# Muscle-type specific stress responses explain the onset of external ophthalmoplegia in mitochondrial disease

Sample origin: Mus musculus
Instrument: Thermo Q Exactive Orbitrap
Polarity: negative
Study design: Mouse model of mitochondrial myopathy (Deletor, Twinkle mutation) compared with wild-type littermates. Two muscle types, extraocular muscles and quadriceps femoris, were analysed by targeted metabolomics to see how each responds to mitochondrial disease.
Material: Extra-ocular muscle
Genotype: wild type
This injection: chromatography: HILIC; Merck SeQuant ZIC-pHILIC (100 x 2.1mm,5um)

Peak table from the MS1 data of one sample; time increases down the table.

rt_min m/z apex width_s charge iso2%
12.79 410.388 4.2e5 31 - -
12.79 452.379 3.7e5 13 - -
12.79 189.008 3.2e5 22 - -
12.79 391.024 2.9e5 8 - -
12.81 61.006 6.7e6 15 - -
12.81 316.060 1.1e6 9 - -
12.81 621.817 6.0e5 17 - -
12.81 655.110 5.2e5 14 - -
12.83 546.824 3.8e6 49 - -
12.83 546.850 2.0e6 34 - -
12.83 588.794 5.7e5 20 - -
12.83 123.971 5.4e5 44 - -
12.83 444.006 4.9e5 12 - -
12.83 139.994 4.3e5 14 - -
12.83 85.030 3.3e5 9 - -
12.83 75.009 3.2e5 14 - -
12.85 462.868 4.3e6 44 - -
12.85 348.388 1.9e6 41 - -
12.85 205.966 1.9e6 31 - -
12.85 453.850 1.8e6 38 - -
12.85 183.984 1.3e6 41 - -
12.85 368.885 9.7e5 31 - -
12.85 652.791 5.5e5 35 - -
12.85 123.018 5.2e5 44 - -
12.85 482.829 4.6e5 17 - -
12.85 56.317 3.9e5 15 - -
12.85 68.091 3.0e5 16 - -
12.85 91.649 2.5e5 37 - -
12.87 440.886 5.0e6 52 - -
12.87 165.973 2.2e6 37 - -
12.87 526.842 1.3e6 31 - -
12.87 418.856 1.1e6 29 - -
12.87 295.405 9.9e5 39 - -
12.87 390.379 7.4e5 29 - -
12.87 588.842 5.6e5 19 - -
12.87 101.013 2.9e5 19 - -
12.89 124.002 2.1e6 91 - -
12.89 368.384 1.2e6 35 - -
12.89 482.877 1.1e6 26 - -
12.89 557.842 9.8e5 34 - -
12.89 685.779 9.0e5 22 - -
12.89 442.861 7.4e5 7 - -
12.89 326.406 4.6e5 12 - -
12.89 115.077 3.7e5 7 - -
12.89 418.904 3.7e5 33 - -
12.89 229.023 3.4e5 17 - -
12.89 527.343 2.4e5 7 - -
12.91 268.924 3.3e6 58 - -
12.91 250.940 2.1e6 57 - -
12.91 314.900 1.6e6 43 - -
12.91 190.944 1.2e6 66 - -
12.91 274.926 8.1e5 6 - -
12.91 630.835 6.4e5 48 - -
12.91 398.895 4.6e5 33 - -
12.91 184.986 3.2e5 16 - -
12.93 515.850 1.9e6 24 - -
12.93 348.888 1.4e6 29 - -
12.93 683.818 6.0e5 14 - -
12.93 368.396 5.6e5 31 - -
12.93 143.007 3.6e5 12 - -
12.95 164.964 6.1e5 17 - -
12.95 183.000 5.2e5 28 - -
12.95 696.782 4.8e5 10 - -
12.95 227.202 2.7e5 5 - -
12.97 336.895 6.6e6 42 - -
12.97 409.886 2.9e6 37 - -
12.97 451.877 2.7e6 30 - -
12.97 559.815 2.4e6 24 - -
12.97 273.925 9.6e5 45 - -
12.97 271.938 7.4e5 22 - -
12.97 738.759 6.9e5 28 - -
12.97 96.989 6.4e5 64 - -
12.97 661.835 5.0e5 20 - -
12.98 295.907 1.6e6 49 - -
12.98 524.868 1.6e6 42 - -
12.98 579.810 8.5e5 19 - -
12.98 441.889 4.0e5 15 - -
13.00 590.815 1.5e6 45 - -
13.00 230.936 1.0e6 53 - -
13.00 357.908 6.1e5 23 - -
13.00 599.833 5.7e5 38 - -
13.00 60.010 5.0e5 9 - -
13.00 771.747 4.9e5 22 - -
13.02 431.868 3.3e6 36 - -
13.02 493.868 1.4e6 29 - -
13.02 495.840 7.9e5 20 - -
13.02 163.964 6.6e5 9 - -
13.02 485.854 6.2e5 39 - -
13.02 379.388 5.9e5 27 - -
13.02 228.958 5.6e5 78 - -
13.02 663.807 5.2e5 15 - -
13.02 407.865 4.0e5 14 - -
13.02 643.798 3.6e5 20 - -
13.04 367.895 3.4e6 35 - -
13.04 100.002 3.1e6 57 - -
13.04 473.859 2.2e6 31 - -
13.04 568.833 1.6e6 27 - -
13.04 60.998 1.5e6 6 - -
13.04 665.780 1.4e6 24 - -
13.04 337.897 5.5e5 29 - -
13.04 432.370 5.5e5 20 - -
13.04 601.806 5.3e5 29 - -
13.06 389.877 5.6e6 42 - -
13.06 61.006 5.3e6 8 - -
13.06 718.764 1.7e6 31 - -
13.06 401.370 1.5e6 33 - -
13.06 654.789 8.6e5 22 - -
13.06 337.397 7.1e5 14 - -
13.06 246.942 6.1e5 53 - -
13.06 313.918 5.1e5 23 - -
13.06 161.976 4.0e5 10 - -
13.08 325.904 4.2e6 42 - -
13.08 140.978 3.8e6 84 - -
13.08 401.871 2.2e6 38 - -
13.08 824.729 2.0e6 33 - -
13.08 296.908 7.0e5 37 - -
13.08 326.406 4.4e5 12 - -
13.08 186.972 3.7e5 12 - -
13.08 154.062 3.4e5 20 - -
13.10 61.006 5.1e6 3 - -
13.10 507.835 7.5e5 21 - -
13.10 577.851 5.8e5 9 - -
13.10 652.816 5.2e5 36 - -
13.10 56.316 2.4e5 17 - -
13.12 535.859 1.2e6 29 - -
13.12 632.794 1.1e6 8 - -
13.12 334.923 7.4e5 13 - -
13.12 429.847 5.8e5 21 - -
13.12 390.879 5.0e5 22 - -
13.12 463.370 4.8e5 14 - -
13.12 146.980 4.0e5 42 - -
13.12 59.985 3.7e5 35 - -
13.12 368.897 3.1e5 9 - -
13.14 420.877 2.8e6 37 - -
13.14 504.859 1.7e6 38 - -
13.14 402.872 8.5e5 36 - -
13.14 228.920 4.9e5 16 - -
13.14 229.025 2.6e5 7 - -
13.16 610.826 8.7e5 9 - -
13.16 537.832 7.3e5 22 - -
13.16 560.817 3.2e5 10 - -
13.16 115.077 2.6e5 14 - -
13.18 343.892 7.2e5 8 - -
13.20 60.980 4.5e6 10 - -
13.20 379.889 6.8e5 33 - -
13.20 102.990 5.6e5 38 - -
13.22 672.825 6.3e5 10 - -
13.22 579.826 4.3e5 12 - -
13.22 189.009 3.3e5 42 - -
13.26 314.913 5.5e5 21 - -
13.26 103.015 2.7e5 28 - -
13.26 163.016 2.1e5 7 - -
13.27 168.962 5.6e5 59 - -
13.27 508.836 5.4e5 19 - -
13.31 471.835 7.5e5 9 - -
13.31 150.962 3.5e5 12 - -
13.31 458.826 3.5e5 12 - -
13.31 441.890 3.3e5 12 - -
13.31 144.972 2.6e5 9 - -
13.33 312.887 1.1e6 12 - -
13.33 124.972 3.0e5 14 - -
13.35 173.009 7.1e5 9 - -
13.35 185.971 5.6e5 41 - -
13.35 476.827 4.7e5 7 - -
13.37 158.935 3.5e6 9 - -
13.37 370.863 1.3e6 8 - -
13.37 332.883 1.0e6 8 - -
13.37 115.040 3.3e5 15 - -
13.37 129.019 3.2e5 10 - -
13.37 313.918 2.8e5 10 - -
13.39 118.942 3.5e6 9 - -
13.39 96.961 3.5e6 10 - -
13.39 224.906 3.3e6 9 - -
13.39 264.899 1.9e6 10 - -
13.39 330.871 1.5e6 10 - -
13.39 436.834 1.4e6 8 - -
13.39 354.880 6.6e5 15 - -
13.39 542.798 5.7e5 8 - -
13.39 308.889 4.7e5 8 - -
13.39 407.863 3.1e5 12 - -
13.41 365.869 1.9e6 8 - -
13.41 385.866 1.0e6 10 - -
13.41 85.030 4.9e5 45 - -
13.41 116.072 4.5e5 27 - -
13.43 80.012 6.6e6 5 - -
13.43 191.020 5.2e6 27 1 -
13.43 234.984 8.1e5 17 - -
13.45 213.002 1.3e6 12 - -
13.45 375.869 3.1e5 10 - -
13.47 274.976 4.8e5 17 - -
13.47 156.943 4.4e5 118 - -
13.49 436.845 5.7e5 17 - -
13.51 103.040 2.2e5 8 - -
13.55 230.530 7.1e5 7 - -
13.55 136.962 4.6e5 41 - -
13.55 87.045 2.1e5 10 - -
13.57 61.006 3.8e6 6 - -
13.57 166.954 4.2e5 22 - -
13.58 180.952 4.4e5 14 - -
13.58 162.964 3.7e5 14 - -
